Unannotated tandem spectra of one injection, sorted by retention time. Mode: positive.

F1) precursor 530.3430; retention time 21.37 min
89.0598;0.006
311.2956;0.027
312.2971;0.006
337.3109;0.015
495.3214;0.006
530.3424;1.000

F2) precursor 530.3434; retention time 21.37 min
311.2954;0.021
312.2979;0.006
337.3107;0.013
530.3422;1.000

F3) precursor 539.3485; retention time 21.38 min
90.9768;0.013
311.2952;0.030
312.2990;0.007
508.3292;0.015
539.3475;1.000

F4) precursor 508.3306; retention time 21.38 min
311.2939;0.006
337.3104;0.011
441.2974;0.006
467.3495;0.016
468.3549;0.006
508.3296;1.000

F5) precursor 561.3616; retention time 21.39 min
311.2952;0.030
312.2989;0.010
530.3407;0.029
530.8430;0.012
561.3608;1.000

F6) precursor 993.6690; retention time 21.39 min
683.3793;0.022
684.3884;0.011
755.3989;0.009
991.6628;0.011
993.6704;1.000

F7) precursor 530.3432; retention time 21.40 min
311.2951;0.006
337.3115;0.014
338.3134;0.006
530.3427;1.000

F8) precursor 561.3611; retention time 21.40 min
311.2951;0.030
312.2973;0.008
530.3431;0.030
530.8446;0.010
561.3613;1.000

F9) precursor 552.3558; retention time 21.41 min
311.2949;0.021
337.3107;0.014
517.3369;0.011
517.8376;0.005
549.8530;0.023
550.3547;0.014
552.3561;1.000

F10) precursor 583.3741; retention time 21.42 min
311.2959;0.024
312.2986;0.007
549.3486;0.005
552.3561;0.048
552.8581;0.020
583.3745;1.000

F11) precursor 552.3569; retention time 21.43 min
89.0603;0.006
166.0908;0.006
311.2958;0.012
337.3108;0.020
338.3145;0.007
549.8516;0.030
550.3523;0.014
550.8525;0.006
552.3558;1.000

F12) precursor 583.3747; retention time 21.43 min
89.0600;0.005
311.2946;0.029
312.2979;0.010
549.3511;0.006
552.3545;0.053
552.8566;0.018
583.3736;1.000

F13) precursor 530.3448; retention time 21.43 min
337.3115;0.010
527.8380;0.018
528.3378;0.008
528.8436;0.005
530.3421;1.000

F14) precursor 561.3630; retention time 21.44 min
311.2943;0.027
312.2996;0.009
530.3427;0.033
530.8431;0.018
561.3606;1.000

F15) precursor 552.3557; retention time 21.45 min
89.0599;0.005
311.2962;0.007
337.3104;0.020
338.3135;0.006
549.8521;0.033
550.3525;0.018
552.3555;1.000

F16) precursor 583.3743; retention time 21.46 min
226.9516;0.005
311.2955;0.035
312.2991;0.013
549.3503;0.009
549.8508;0.007
552.3569;0.057
552.8579;0.023
583.3741;1.000

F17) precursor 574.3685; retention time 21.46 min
311.2942;0.013
337.3104;0.019
441.2960;0.014
539.3452;0.007
539.8490;0.006
571.8638;0.050
572.3658;0.025
572.8660;0.010
574.3679;1.000

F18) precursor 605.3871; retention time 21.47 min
90.9773;0.011
158.9644;0.014
309.2800;0.009
311.2940;0.029
571.3637;0.021
571.8646;0.012
574.3685;0.103
574.8695;0.044
575.3759;0.008
603.8790;0.009
605.3874;1.000

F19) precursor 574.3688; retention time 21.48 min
311.2941;0.009
337.3130;0.022
338.3160;0.007
441.2986;0.011
539.8507;0.005
571.8647;0.023
572.3667;0.013
574.3688;1.000

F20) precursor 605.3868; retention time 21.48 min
90.9767;0.012
158.9644;0.010
226.9506;0.012
265.9633;0.010
309.2807;0.008
311.2957;0.024
571.3632;0.010
574.3685;0.095
574.8688;0.036
605.3870;1.000

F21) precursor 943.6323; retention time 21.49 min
90.9765;0.026
226.9518;0.046
309.2794;0.027
808.5793;0.020
877.5873;0.021
941.6502;0.037
943.6312;1.000

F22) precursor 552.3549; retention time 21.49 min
337.3097;0.019
549.8516;0.029
550.3534;0.018
552.3554;1.000

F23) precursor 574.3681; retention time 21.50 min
337.3106;0.023
441.2982;0.012
571.8648;0.010
574.3680;1.000

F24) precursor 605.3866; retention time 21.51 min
90.9765;0.009
226.9518;0.011
265.9626;0.010
311.2957;0.033
312.3004;0.008
574.3686;0.098
574.8711;0.040
575.3749;0.008
605.3870;1.000

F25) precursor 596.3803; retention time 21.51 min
226.9529;0.009
309.2792;0.013
337.3098;0.011
561.3623;0.012
561.8601;0.011
594.3779;0.015
596.3816;1.000

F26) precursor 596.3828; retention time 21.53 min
337.3102;0.015
596.3824;1.000

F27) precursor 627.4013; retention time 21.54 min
197.0777;0.013
311.2945;0.024
596.3815;0.119
596.8840;0.047
625.4005;0.012
625.9005;0.014
627.4014;1.000

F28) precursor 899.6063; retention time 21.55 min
90.9765;0.028
205.0987;0.041
309.2792;0.060
441.2970;0.033
897.6207;0.053
899.6063;1.000

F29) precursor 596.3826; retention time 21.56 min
337.3131;0.015
338.3144;0.008
594.3824;0.012
596.3817;1.000

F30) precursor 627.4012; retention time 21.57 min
197.0789;0.027
311.2950;0.026
596.3828;0.111
596.8845;0.046
597.3857;0.016
625.4016;0.014
625.8999;0.018
627.4017;1.000

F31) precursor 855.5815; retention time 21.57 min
205.0995;0.038
226.9523;0.055
309.2798;0.051
441.2977;0.451
442.3014;0.035
649.4404;0.031
789.5328;0.028
853.6035;0.042
855.5803;1.000

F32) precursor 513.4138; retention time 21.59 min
513.4135;1.000

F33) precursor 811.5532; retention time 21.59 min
90.9766;0.034
184.0740;0.054
226.9531;0.049
809.5814;0.032
811.5549;1.000

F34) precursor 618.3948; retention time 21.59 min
337.3125;0.033
583.3729;0.015
615.8923;0.016
616.3958;0.048
618.3955;1.000

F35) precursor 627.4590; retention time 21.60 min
197.0783;0.105
596.3833;0.199
596.8878;0.078
625.3973;0.057
627.4597;1.000

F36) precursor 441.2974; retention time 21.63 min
315.1570;0.085
441.2979;1.000

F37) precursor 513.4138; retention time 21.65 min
513.4120;1.000

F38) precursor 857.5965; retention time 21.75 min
90.9769;0.030
226.9515;0.035
441.2994;0.265
442.3010;0.045
857.5958;1.000

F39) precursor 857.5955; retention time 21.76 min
90.9772;0.026
226.9522;0.052
441.2989;0.177
442.3024;0.035
855.5806;0.025
857.5954;1.000

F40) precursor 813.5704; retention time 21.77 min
226.9513;0.057
813.5696;1.000

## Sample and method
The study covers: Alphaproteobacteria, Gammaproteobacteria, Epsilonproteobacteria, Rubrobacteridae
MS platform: maXis
Sample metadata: extract: acetone extract of biomass; material: bacterial cells; method: C18 reversed phase, positive ESI, maXis QToF
Dataset: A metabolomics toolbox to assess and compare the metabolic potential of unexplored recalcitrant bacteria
